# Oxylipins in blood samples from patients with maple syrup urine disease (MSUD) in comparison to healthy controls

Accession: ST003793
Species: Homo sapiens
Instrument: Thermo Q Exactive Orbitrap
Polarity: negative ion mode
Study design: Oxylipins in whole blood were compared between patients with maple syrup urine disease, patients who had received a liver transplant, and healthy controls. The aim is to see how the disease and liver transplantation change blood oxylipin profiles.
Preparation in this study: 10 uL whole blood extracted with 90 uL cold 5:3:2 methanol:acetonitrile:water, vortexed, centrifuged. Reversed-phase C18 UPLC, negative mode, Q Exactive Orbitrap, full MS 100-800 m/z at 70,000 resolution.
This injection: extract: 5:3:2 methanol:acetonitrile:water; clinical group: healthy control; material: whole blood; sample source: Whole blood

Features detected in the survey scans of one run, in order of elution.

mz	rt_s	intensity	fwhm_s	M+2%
632.205	151	1.1e5	3	-
211.097	151	4.8e5	3	-
510.189	151	2.0e5	2	-
325.129	151	9.7e4	3	-
421.201	151	9.6e4	11	-
345.228	151	2.7e5	41	-
352.154	151	1.5e5	2	-
451.211	151	1.5e5	14	-
323.187	151	1.2e5	7	-
371.189	151	9.1e4	2	-
644.286	151	9.0e4	3	-
634.302	152	3.8e5	14	-
113.096	152	1.3e5	4	-
595.309	152	1.2e5	20	-
492.178	152	4.2e5	2	-
195.138	152	1.6e5	10	-
139.075	152	1.1e5	4	-
239.129	153	4.4e5	3	-
678.269	153	4.4e5	3	-
341.115	153	3.6e5	3	-
263.129	153	1.8e5	9	-
177.128	153	1.6e5	4	-
397.169	153	1.1e5	3	-
496.209	153	1.1e5	1	-
526.249	153	1.1e5	4	-
286.112	153	3.2e5	2	-
169.123	153	2.7e5	2	-
125.096	153	2.2e5	7	-
193.035	153	1.5e5	124	-
160.975	153	1.4e5	9	-
295.116	153	1.2e5	10	-
221.154	153	1.2e5	2	-
203.144	153	9.6e4	2	-
598.325	153	2.9e5	2	-
128.958	153	9.8e4	92	-
165.055	154	5.0e5	3	-
183.138	154	3.9e5	4	-
165.128	154	3.8e5	5	-
281.140	154	3.1e5	24	-
618.958	154	1.7e5	91	-
